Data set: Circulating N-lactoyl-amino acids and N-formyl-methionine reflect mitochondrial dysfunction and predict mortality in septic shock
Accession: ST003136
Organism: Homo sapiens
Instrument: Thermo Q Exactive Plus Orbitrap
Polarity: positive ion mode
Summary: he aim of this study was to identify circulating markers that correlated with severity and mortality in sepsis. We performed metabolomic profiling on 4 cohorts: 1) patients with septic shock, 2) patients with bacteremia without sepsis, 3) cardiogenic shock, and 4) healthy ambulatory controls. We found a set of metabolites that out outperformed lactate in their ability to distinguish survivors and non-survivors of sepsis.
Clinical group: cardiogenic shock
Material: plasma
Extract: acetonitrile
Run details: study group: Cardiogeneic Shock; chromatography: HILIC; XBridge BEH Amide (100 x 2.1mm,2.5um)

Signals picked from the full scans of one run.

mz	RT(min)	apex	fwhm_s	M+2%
98.975	5.85	8.7e3	5	-
280.121	5.85	8.3e3	17	-
117.074	5.85	7.9e3	11	-
201.087	5.88	1.2e4	12	-
202.082	5.88	1.1e4	11	-
174.076	5.88	1.0e4	73	-
359.887	5.88	9.3e3	25	-
180.978	5.88	8.7e3	16	-
224.972	5.90	1.4e4	42	-
248.095	5.90	1.2e4	21	-
418.856	5.90	1.1e4	34	-
227.064	5.90	1.1e4	33	-
376.858	5.90	9.0e3	12	-
124.059	5.90	8.1e3	13	-
229.050	5.90	7.6e3	11	-
227.985	5.92	1.8e4	5	-
270.894	5.92	1.4e4	41	-
191.040	5.92	1.3e4	82	-
336.153	5.92	1.2e4	16	-
198.995	5.92	1.1e4	13	-
125.096	5.92	9.2e3	26	-
415.211	5.92	9.1e3	12	-
189.087	5.96	1.3e4	15	-
308.933	5.96	1.0e4	32	-
168.077	5.96	9.7e3	26	-
125.060	5.96	9.3e3	32	-
90.037	5.96	8.7e3	20	-
382.200	5.96	7.1e3	5	-
99.044	5.99	1.1e4	38	-
462.903	6.01	1.1e4	30	-
158.012	6.01	7.9e3	11	-
101.107	6.01	7.7e3	9	-
161.056	6.03	1.7e4	8	-
291.012	6.03	1.4e4	8	-
199.108	6.03	1.1e4	41	-
144.085	6.03	1.1e4	22	-
374.879	6.03	1.0e4	19	-
91.050	6.03	9.0e3	12	-
297.913	6.05	1.1e4	24	-
123.092	6.05	1.1e4	16	-
